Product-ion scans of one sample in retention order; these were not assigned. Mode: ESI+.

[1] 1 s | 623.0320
m/z,RA
287.9355,5
289.9325,8
290.9154,4
291.9292,4
311.9378,4
331.9458,10
351.9528,7
353.9454,5
373.9565,4
393.9637,18
413.9708,12
415.9661,10
455.9836,18
457.9817,5
475.9903,20
477.9856,33
478.9858,4
540.0042,92
541.0057,10
558.0144,28
623.0312,100

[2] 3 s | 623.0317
m/z,RA
287.9351,4
289.9316,6
331.9444,11
351.9530,8
353.9473,4
393.9634,22
413.9708,11
415.9660,11
455.9824,15
457.9790,6
475.9904,20
477.9853,31
478.9820,4
540.0049,91
541.0092,10
558.0148,28
623.0311,100

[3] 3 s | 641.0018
m/z,RA
602.0199,100

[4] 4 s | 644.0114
m/z,RA
602.0224,23
622.0198,4
644.0103,100

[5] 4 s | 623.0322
m/z,RA
269.9250,4
289.9303,6
290.9149,4
291.9272,4
329.9482,4
331.9448,10
351.9530,7
353.9467,6
373.9568,4
393.9641,21
413.9704,11
415.9668,13
455.9825,16
457.9778,5
475.9899,18
477.9852,35
478.9820,4
540.0040,90
541.0057,9
558.0155,30
623.0314,100

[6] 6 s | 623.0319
m/z,RA
289.9320,5
331.9439,9
351.9518,8
353.9471,4
393.9639,17
413.9713,13
415.9674,11
455.9835,16
457.9785,7
475.9898,18
477.9863,33
540.0036,84
541.0071,10
558.0146,29
623.0318,100

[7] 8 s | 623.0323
m/z,RA
287.9362,4
289.9325,5
331.9443,9
351.9521,6
353.9464,4
393.9640,21
395.9586,4
413.9708,12
415.9682,11
455.9841,18
457.9805,5
475.9898,17
477.9853,34
478.9825,4
540.0043,87
541.0081,9
558.0155,29
623.0317,100

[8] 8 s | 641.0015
m/z,RA
602.0226,100

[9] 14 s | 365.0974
m/z,RA
138.9487,2
157.0126,2
175.0333,3
185.0217,2
193.0394,2
203.0349,33
204.0368,2
211.0072,2
211.0500,1
229.0168,2
232.9853,2
235.0511,3
249.0668,2
327.1038,6
328.1061,2
329.1001,2
365.0977,100

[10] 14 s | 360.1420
m/z,RA
69.0018,5
72.9960,3
81.0021,7
84.9979,100
86.0012,5
87.0138,4
91.0092,7
96.9996,37
99.0157,10
109.0015,26
115.0121,12
127.0142,73
128.0179,7
145.0267,89
146.0298,5
162.0558,9
163.0387,18
175.0354,3
205.0513,10
206.0530,4
327.1029,4

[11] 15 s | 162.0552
m/z,RA
84.9986,61
98.0319,5
100.9808,5
102.0634,100
103.0106,84
104.0151,9
118.0592,13
118.9918,7
160.0735,6

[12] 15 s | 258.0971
m/z,RA
86.0662,26
98.9554,15
104.0792,62
118.0599,4
124.0143,17
124.9746,100
166.0411,10
184.0541,62
185.0563,3
235.0520,3
258.0942,4

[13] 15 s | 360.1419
m/z,RA
69.0008,7
81.0026,7
84.9977,100
86.0010,3
87.0135,5
91.0104,5
96.9996,37
99.0157,10
103.0115,3
109.0011,22
115.0126,11
118.0606,5
127.0141,66
128.0171,4
145.0264,74
146.0300,3
162.0543,6
163.0388,17
205.0499,3

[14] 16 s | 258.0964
m/z,RA
71.0406,4
86.0660,23
98.9547,17
104.0793,65
118.0613,5
124.0144,25
124.9746,100
130.0271,3
136.0518,3
144.0782,3
166.0416,7
184.0543,56
185.0569,4
193.0390,3
258.0956,5

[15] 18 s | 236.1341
m/z,RA
81.0022,3
83.0191,3
84.9976,4
86.0307,3
87.0150,3
95.9846,2
96.0148,3
96.9985,3
98.9483,8
99.9501,2
116.9599,3
118.0601,11
119.0626,5
130.9777,5
134.9733,4
139.0105,2
144.0796,5
146.0367,3
148.0518,2
180.0829,3
191.0030,2
220.0783,3
236.1355,100

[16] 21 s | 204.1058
m/z,RA
81.0386,12
84.0141,5
84.0501,21
84.9986,100
86.0010,6
86.0659,8
91.0255,6
93.0413,6
95.0220,13
95.0554,5
96.0523,10
102.0642,32
108.9992,8
110.9835,5
111.0170,5
114.0278,7
138.1046,8
142.0685,6
144.0817,5
156.1179,9
158.1077,9
174.0707,5
202.1610,6

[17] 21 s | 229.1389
m/z,RA
70.0320,13
84.0511,5
96.0522,8
110.0324,3
114.0282,12
114.0642,4
116.0440,4
124.0518,7
142.0632,100
143.0646,7
229.1388,71

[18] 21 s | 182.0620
m/z,RA
91.0245,100
92.0238,3
95.0201,32
107.0217,20
118.0381,7
119.0233,59
120.0259,5
120.0573,4
121.0616,4
123.0181,47
124.0244,4
136.0512,59
137.0559,5
147.0185,5
147.0441,3
164.0521,4
180.0808,3

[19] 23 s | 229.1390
m/z,RA
70.0323,15
84.0491,5
91.0244,3
96.0514,9
114.0282,13
114.0638,4
116.0446,4
124.0509,8
126.0652,4
142.0628,100
143.0664,6
149.0745,4
170.0596,4
172.0764,5
229.1391,88

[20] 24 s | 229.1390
m/z,RA
70.0331,17
96.0532,8
114.0275,9
114.0650,6
116.0440,4
126.0663,9
142.0631,100
143.0636,3
170.0603,5
229.1389,81

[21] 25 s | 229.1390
m/z,RA
70.0324,21
96.0523,8
114.0281,13
114.0649,4
116.0451,5
124.0517,7
126.0672,7
142.0633,100
143.0676,10
170.0615,4
229.1392,85

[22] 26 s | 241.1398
m/z,RA
70.0326,2
78.9895,2
84.0505,5
98.0286,2
105.0412,2
111.0158,1
116.0447,3
123.0571,1
126.0628,1
128.0827,8
136.0511,2
145.0803,2
151.0147,2
152.0092,2
165.0728,1
168.0812,3
196.0786,13
197.0829,2
241.1409,100

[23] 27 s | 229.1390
m/z,RA
70.0328,9
84.9964,9
93.0411,6
96.0487,7
98.0339,8
105.0413,5
109.0380,10
114.0281,14
119.0621,5
121.0381,6
126.0657,19
135.0554,5
142.0631,100
143.0663,6
149.0405,6
149.0706,4
151.0161,5
151.0528,6
153.0008,7
170.0616,8
229.1387,60

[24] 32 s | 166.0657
m/z,RA
77.0070,6
79.0230,5
91.0248,11
93.0403,8
103.0262,91
104.0296,8
120.0547,100
121.0589,9

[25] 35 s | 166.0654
m/z,RA
77.0065,4
79.0230,4
91.0248,8
93.0405,9
103.0265,90
104.0288,5
105.0162,4
119.0467,4
120.0548,100
121.0583,10

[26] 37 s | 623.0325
m/z,RA
125.9662,4
287.9361,4
289.9318,6
291.9254,4
331.9449,12
351.9528,7
353.9489,4
393.9640,22
395.9608,4
413.9706,13
415.9665,13
455.9827,18
457.9800,6
475.9899,21
477.9859,38
478.9840,4
540.0039,87
541.0057,9
558.0139,30
623.0309,100

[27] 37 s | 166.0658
m/z,RA
79.0243,8
81.0385,4
84.9295,6
91.0237,17
93.0421,7
103.0268,100
104.0305,7
107.0222,5
120.0548,77
124.0637,3

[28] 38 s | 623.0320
m/z,RA
269.9247,4
289.9316,6
329.9475,4
331.9441,11
333.9392,4
351.9524,7
353.9471,4
393.9645,22
395.9588,4
413.9713,13
415.9678,12
455.9822,18
457.9789,6
475.9896,19
477.9863,36
478.9819,4
540.0045,88
541.0063,8
558.0156,32
623.0319,100

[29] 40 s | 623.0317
m/z,RA
125.9659,4
269.9233,4
289.9311,6
290.9146,4
331.9448,14
333.9401,4
351.9509,9
353.9488,5
373.9576,4
393.9633,22
413.9714,13
415.9670,14
455.9839,18
457.9794,7
475.9901,21
477.9861,35
478.9833,4
540.0038,95
541.0077,10
558.0149,31
623.0320,100

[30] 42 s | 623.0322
m/z,RA
269.9252,5
287.9352,4
289.9323,7
290.9176,5
291.9254,4
309.9413,4
329.9495,4
331.9452,13
351.9520,9
353.9477,4
373.9568,4
393.9643,22
395.9590,5
413.9699,14
415.9668,13
455.9838,21
457.9773,7
475.9899,21
477.9857,38
478.9881,4
540.0048,98
541.0067,13
558.0165,30
623.0319,100

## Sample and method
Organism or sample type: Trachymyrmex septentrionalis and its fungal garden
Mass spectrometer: impact HD
Latitude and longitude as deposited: 39.75 N, 74.58 W
Material: fungus garden
Chamber: bottom
Extract: dichloromethane:methanol 2:1
Study: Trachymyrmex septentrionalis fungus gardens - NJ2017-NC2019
